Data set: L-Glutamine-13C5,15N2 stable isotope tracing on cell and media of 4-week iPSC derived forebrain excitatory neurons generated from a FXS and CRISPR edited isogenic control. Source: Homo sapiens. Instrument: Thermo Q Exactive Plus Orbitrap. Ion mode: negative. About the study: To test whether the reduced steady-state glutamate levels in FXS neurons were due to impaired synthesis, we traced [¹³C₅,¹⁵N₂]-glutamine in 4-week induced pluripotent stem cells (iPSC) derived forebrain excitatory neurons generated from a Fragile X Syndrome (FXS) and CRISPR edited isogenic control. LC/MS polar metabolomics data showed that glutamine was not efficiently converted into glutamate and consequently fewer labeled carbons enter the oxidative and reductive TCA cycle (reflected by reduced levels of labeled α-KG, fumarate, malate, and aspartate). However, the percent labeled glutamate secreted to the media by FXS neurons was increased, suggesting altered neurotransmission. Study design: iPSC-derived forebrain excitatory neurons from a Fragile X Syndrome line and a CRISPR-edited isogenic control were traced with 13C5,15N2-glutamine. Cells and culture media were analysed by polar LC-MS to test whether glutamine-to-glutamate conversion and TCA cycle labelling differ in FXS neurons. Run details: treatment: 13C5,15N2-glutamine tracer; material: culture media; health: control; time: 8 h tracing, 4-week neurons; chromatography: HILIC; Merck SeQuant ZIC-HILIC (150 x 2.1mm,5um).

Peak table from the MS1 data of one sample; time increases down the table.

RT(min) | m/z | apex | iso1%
6.01 | 154.946 | 5.0e5 | -
6.01 | 121.028 | 4.1e5 | -
6.01 | 170.996 | 2.7e5 | -
6.01 | 205.159 | 2.2e5 | -
6.01 | 169.097 | 2.1e5 | -
6.01 | 96.976 | 1.9e5 | -
6.01 | 339.200 | 1.5e5 | -
6.01 | 116.927 | 1.4e5 | -
6.06 | 163.050 | 2.6e5 | -
6.06 | 198.042 | 2.1e5 | -
6.06 | 99.008 | 2.0e5 | -
6.06 | 165.066 | 1.6e5 | -
6.06 | 223.083 | 1.5e5 | -
6.08 | 151.025 | 4.7e5 | -
6.08 | 91.021 | 2.2e5 | -
6.08 | 199.170 | 2.2e5 | -
6.11 | 166.053 | 1.0e6 | -
6.11 | 128.932 | 1.6e5 | -
6.13 | 121.028 | 4.8e5 | -
6.13 | 162.959 | 2.4e5 | -
6.16 | 254.016 | 1.4e5 | -
6.20 | 134.046 | 3.2e5 | -
6.20 | 145.059 | 2.1e5 | -
6.20 | 203.068 | 1.9e5 | -
6.20 | 148.087 | 1.8e5 | -
6.20 | 113.023 | 1.5e5 | -
6.23 | 106.036 | 3.2e5 | -
6.23 | 199.098 | 2.7e5 | -
6.23 | 134.059 | 2.4e5 | -
6.23 | 160.087 | 2.1e5 | -
6.23 | 217.109 | 1.9e5 | -
6.23 | 147.075 | 1.9e5 | -
6.23 | 120.032 | 1.8e5 | -
6.23 | 223.083 | 1.8e5 | -
6.23 | 145.039 | 1.7e5 | -
6.28 | 106.044 | 4.0e5 | -
6.28 | 221.068 | 2.5e5 | -
6.30 | 84.019 | 6.1e5 | -
6.30 | 85.003 | 4.7e5 | -
6.30 | 220.084 | 4.4e5 | -
